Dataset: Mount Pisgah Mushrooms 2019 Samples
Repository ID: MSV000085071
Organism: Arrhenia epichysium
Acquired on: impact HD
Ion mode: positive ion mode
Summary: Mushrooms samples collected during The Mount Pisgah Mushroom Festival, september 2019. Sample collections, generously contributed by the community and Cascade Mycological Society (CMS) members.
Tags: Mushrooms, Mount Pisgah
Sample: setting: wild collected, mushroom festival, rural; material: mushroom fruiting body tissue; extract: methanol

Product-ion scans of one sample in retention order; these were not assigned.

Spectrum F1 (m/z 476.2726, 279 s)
474.2795 29
457.2725 28
456.2694 100
336.2511 17
335.2477 52
318.1960 20
306.2668 33
304.2521 11
302.1631 23
301.1491 10

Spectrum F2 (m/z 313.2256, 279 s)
251.1625 48
185.0771 100
170.0523 41
165.1047 36
127.0059 47
125.9982 46
109.0363 74
95.0556 43
93.0396 40
81.0375 49

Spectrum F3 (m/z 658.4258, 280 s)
622.4034 9
615.4387 7
614.4349 17
579.4156 16
578.4127 39
231.0819 10
230.0789 100
186.0856 45
185.0779 17
127.0064 11

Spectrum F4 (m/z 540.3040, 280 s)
482.2315 24
481.2278 100
398.2283 20
397.2253 58
366.2363 21
365.2344 62
220.1145 17
184.0527 37
146.9564 20
104.0777 31

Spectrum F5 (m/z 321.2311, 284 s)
321.2315 27
303.2183 3
265.1659 15
180.1257 11
179.1222 100
135.0548 7
124.0570 3
123.0538 29
109.0360 8
95.0563 3

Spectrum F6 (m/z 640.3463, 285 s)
557.3041 13
556.3008 41
538.2909 19
338.2669 23
337.2631 100
294.0612 10
220.0193 10
188.0715 31
140.0455 12
122.0335 9

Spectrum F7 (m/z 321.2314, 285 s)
321.2307 15
319.2140 6
265.1638 5
180.1252 13
179.1219 100
177.1059 6
135.0549 26
123.0536 17
109.0369 12
95.0550 5

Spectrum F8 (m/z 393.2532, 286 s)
393.2527 100
391.2360 5
373.2271 2
367.1690 3
366.2555 2
359.2097 9
349.1595 3
342.2011 3
341.1988 16
331.2160 2

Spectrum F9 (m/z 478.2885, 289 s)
339.2700 3
338.2668 25
337.2632 100
307.2705 5
306.2670 20
263.2219 5
154.9868 5
109.0725 4
95.0555 5
81.0377 4

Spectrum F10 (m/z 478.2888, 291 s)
338.2664 24
337.2638 100
307.2715 5
306.2669 22
263.2211 4
184.0542 6
154.9856 4
109.0724 4
95.0556 8
81.0373 5

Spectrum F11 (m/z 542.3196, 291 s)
542.3189 16
485.2508 4
484.2475 29
483.2441 100
439.2151 2
338.2675 3
337.2638 12
146.9576 18
104.0780 34
86.0653 5

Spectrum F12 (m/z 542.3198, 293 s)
542.3201 16
485.2501 5
484.2480 28
483.2440 100
457.2276 9
337.2618 16
184.0522 6
146.9578 20
104.0778 34
86.0646 6

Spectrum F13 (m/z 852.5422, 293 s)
543.3235 42
542.3194 100
496.3090 30
495.3024 90
483.2462 66
455.2078 18
392.2413 42
391.2384 99
184.0524 48
104.0789 34

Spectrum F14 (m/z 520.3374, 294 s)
520.3370 13
502.3258 4
337.2632 6
258.0953 3
185.0764 3
185.0556 6
184.0526 100
124.9734 6
104.0780 19
86.0651 5

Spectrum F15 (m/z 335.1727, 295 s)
335.1759 38
333.1933 11
317.1701 15
236.1556 11
235.1533 100
185.0771 11
179.1234 9
125.0338 11
119.0566 8
109.0371 8

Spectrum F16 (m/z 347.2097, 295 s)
347.2098 100
345.1930 10
329.1958 3
319.2228 3
234.1386 1
185.0722 1
184.0539 4
127.0080 2
124.9739 3
119.0565 2

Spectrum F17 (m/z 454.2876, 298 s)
335.1782 3
315.2687 2
314.2659 23
313.2622 100
283.2679 3
282.2667 14
239.2211 3
154.9870 4
95.0551 3
85.0694 2

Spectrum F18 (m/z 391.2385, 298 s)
391.2373 100
341.2000 10
335.1778 61
333.1439 10
317.1674 26
211.0738 22
203.0825 11
181.0993 10
157.0787 15
93.0398 16

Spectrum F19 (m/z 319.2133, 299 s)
319.2114 56
265.1657 29
193.1383 10
180.1254 10
179.1213 100
161.0748 11
145.0774 9
135.0547 19
123.0534 43
119.0589 15

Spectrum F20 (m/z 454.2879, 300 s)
338.2671 17
337.2642 100
335.1770 12
315.2213 27
314.2637 10
313.2626 23
184.0536 14
154.9874 11
120.9391 14
95.0555 16

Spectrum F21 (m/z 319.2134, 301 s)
319.2143 58
265.1640 31
220.1515 21
193.1037 8
179.1220 100
177.1049 12
135.0543 27
123.0535 37
109.0353 9
105.0414 12

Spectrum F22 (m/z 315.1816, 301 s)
315.1809 100
177.1050 11
147.0569 16
131.0440 14
121.0747 17
109.0726 12
107.0575 10
95.0557 29
93.0396 12
81.0375 19

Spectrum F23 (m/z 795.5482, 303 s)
795.5473 100
502.2880 2
501.2397 2
500.3042 4
500.2361 3
499.2991 14
497.2838 5
490.3571 3
489.3532 6
319.2118 3

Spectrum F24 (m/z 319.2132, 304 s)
319.2142 14
303.2200 7
266.1685 6
265.1652 37
180.1248 10
179.1222 100
135.0552 22
123.0538 52
109.0367 12
95.0553 6

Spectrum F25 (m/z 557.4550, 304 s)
557.4550 100
539.4438 10
521.4341 12
317.2383 9
175.1264 11
161.1095 10
133.0753 9
123.0287 8
119.0580 9
105.0406 7

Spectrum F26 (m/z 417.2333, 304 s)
263.2228 23
245.2093 11
161.1098 13
154.9870 100
133.0749 12
121.0740 13
109.0732 15
98.9543 51
95.0552 22
81.0383 22

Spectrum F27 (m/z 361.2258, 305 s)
361.2227 9
359.1779 4
351.1741 4
345.2388 6
344.2191 15
343.2149 100
333.1646 9
321.2306 4
320.2461 13
264.1809 3

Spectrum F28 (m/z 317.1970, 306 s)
317.1971 17
303.2203 4
265.1650 28
179.1220 100
137.0706 3
135.0550 8
123.0537 52
109.0361 11
107.0570 3
95.0554 4

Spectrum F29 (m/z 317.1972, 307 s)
317.1967 61
265.1656 20
179.1217 100
135.0548 16
123.0541 50
121.0734 4
121.0374 6
109.0361 13
95.0552 5
81.0374 3

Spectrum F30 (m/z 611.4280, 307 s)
319.2051 2
318.2007 21
317.1971 100
316.1853 2
315.1817 11

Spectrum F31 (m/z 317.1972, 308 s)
317.1971 100
315.1814 28
265.1649 6
179.1210 35
135.0551 6
123.0543 24
121.0742 3
119.0565 3
109.0367 8
107.0550 3

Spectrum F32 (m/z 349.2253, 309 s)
349.2238 100
347.1429 4
333.1627 4
249.1343 10
207.0842 9
192.1177 3
184.0576 5
171.0974 5
107.0570 4
91.0238 5

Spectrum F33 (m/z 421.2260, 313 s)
421.2261 100
323.1402 2
322.1357 10
321.1324 72
222.0430 2
221.0370 33
203.0253 10
164.9705 2
146.9575 52
141.0634 4

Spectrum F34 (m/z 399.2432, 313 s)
337.1970 20
319.1838 12
299.1495 11
199.0537 100
142.9872 60
127.0083 12
124.9717 33
101.0674 39
98.9542 77
95.0538 9

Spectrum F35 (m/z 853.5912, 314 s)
853.5908 100
851.5323 1
850.5333 1
793.4697 1
670.4716 1
669.4685 2
667.4619 1
421.2316 1
184.0524 3
117.0653 1

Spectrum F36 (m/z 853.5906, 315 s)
853.5907 100
794.4709 5
793.4672 5
791.4706 3
670.4757 3
669.4716 9
668.4620 3
667.4529 4
317.1968 3
184.0520 17

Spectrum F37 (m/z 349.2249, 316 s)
349.2244 100
347.2600 4
347.2049 5
337.1929 5
234.0737 4
178.1024 3
171.0966 3
137.0710 3
119.0589 3
109.0717 7

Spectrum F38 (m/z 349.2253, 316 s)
349.2257 100
347.2426 4
337.1910 3
291.2089 4
205.0630 3
195.0799 4
187.0965 3
107.0573 6
95.0564 4
81.0358 3

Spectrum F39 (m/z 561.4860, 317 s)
561.4893 5
559.3159 4
545.3456 3
393.2493 3
391.2335 3
337.2639 5
335.2016 3
184.0530 6
129.0856 8
128.0806 100

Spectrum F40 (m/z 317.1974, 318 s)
317.1966 100
265.1682 11
179.1238 18
177.1020 8
147.0546 8
135.0562 17
123.0508 7
121.0718 6
109.0729 8
79.0206 7

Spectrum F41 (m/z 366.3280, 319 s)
366.3261 20
364.2398 4
308.2539 13
307.2506 100
147.0936 4
121.0739 3
109.0737 3
107.0572 4
95.0559 10
81.0371 6

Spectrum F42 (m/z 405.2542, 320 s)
405.2555 34
390.2802 21
389.2762 100
342.2678 17
341.1989 87
236.1386 18
225.0268 15
223.0486 13
209.1120 15
184.0519 13

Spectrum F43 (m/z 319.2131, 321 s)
319.2127 100
265.1638 4
259.0701 3
241.0579 4
179.1221 13
177.1060 3
133.0745 2
123.0537 7
109.0366 2
95.0545 3

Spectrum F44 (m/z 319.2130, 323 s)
319.2127 100
265.1663 9
179.1218 31
147.0939 3
135.0549 15
123.0529 17
119.0597 4
109.0348 4
95.0548 9
81.0386 4

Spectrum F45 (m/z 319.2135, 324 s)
319.2139 52
265.1658 52
235.1519 12
179.1219 100
145.0757 15
135.0534 15
123.0527 66
119.0579 9
93.0393 8
79.0229 9

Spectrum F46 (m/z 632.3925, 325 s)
614.3821 3
493.3778 6
492.3734 30
491.3688 100
352.1409 3
306.2664 3
263.2218 4
173.0961 4
155.0832 10
109.0728 13

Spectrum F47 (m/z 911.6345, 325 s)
911.6353 100
470.3288 2
469.3243 7
468.3120 2
467.3089 5
466.2997 2
465.2934 4
419.2874 2
184.0529 2
117.0637 1

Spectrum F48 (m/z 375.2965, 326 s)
375.2963 100
251.1625 38
250.1552 72
249.1477 68
236.1376 17
235.1310 51
223.1314 28
209.1137 33
195.0967 18
157.0779 25

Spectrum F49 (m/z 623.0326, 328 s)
623.0305 100
558.0163 24
540.0024 71
477.9852 30
475.9900 15
455.9835 14
415.9672 10
413.9702 11
393.9644 15
351.9502 8

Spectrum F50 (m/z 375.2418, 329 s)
375.2415 100
335.1751 10
329.2559 12
328.2533 41
318.1671 7
317.1685 6
236.1371 13
148.9886 7
130.9756 8
95.0564 7

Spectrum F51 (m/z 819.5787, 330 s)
485.3187 2
469.3130 6
468.3120 33
467.3080 100
466.2986 3
465.2932 8
419.2850 2
376.2436 4
375.2416 18
184.0524 3

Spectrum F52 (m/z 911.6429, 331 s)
909.6204 3
481.2874 2
469.3202 3
468.3117 30
467.3088 100
466.2953 6
465.2938 10
451.3124 3
419.2833 6
184.0535 3

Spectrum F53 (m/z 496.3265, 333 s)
496.3257 100
494.3241 1
493.8185 1
493.3041 2
371.2313 1
255.1395 1
233.1582 1
184.0550 1
175.1115 1
117.0636 4

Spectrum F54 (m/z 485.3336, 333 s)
483.2978 82
482.2919 100
447.2878 12
389.2415 16
313.1870 11
283.1632 12
186.0864 11
184.0532 11
175.1110 31
117.0631 53

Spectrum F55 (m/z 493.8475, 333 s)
492.3429 22
491.3358 55
389.2438 20
313.1876 20
233.1568 29
230.0788 30
186.0847 46
184.0557 29
175.1118 66
117.0636 100

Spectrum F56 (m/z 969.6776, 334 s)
969.6779 100
513.3130 1
233.1566 1
184.0538 1
176.1146 1
175.1110 1
118.0662 1
117.0639 2

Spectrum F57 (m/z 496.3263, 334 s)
496.3260 100
494.3820 1
494.3206 1
493.8174 1
493.3152 1
337.2656 1
233.1556 1
184.0517 1
175.1115 1
117.0631 3

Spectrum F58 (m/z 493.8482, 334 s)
492.3381 31
491.3259 73
389.2400 30
337.2628 44
233.1614 26
230.0764 32
186.0853 85
175.1137 48
154.9895 25
117.0629 100

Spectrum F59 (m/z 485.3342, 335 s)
483.3041 100
482.3333 25
482.2932 24
465.2885 12
375.2992 11
230.0786 12
184.0536 28
175.1102 19
133.0587 22
117.0627 45

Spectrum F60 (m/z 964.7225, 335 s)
964.7249 32
291.2056 10
234.1591 10
233.1576 25
175.1111 78
157.0986 8
118.0661 8
117.0631 100
115.0464 13
99.0508 9
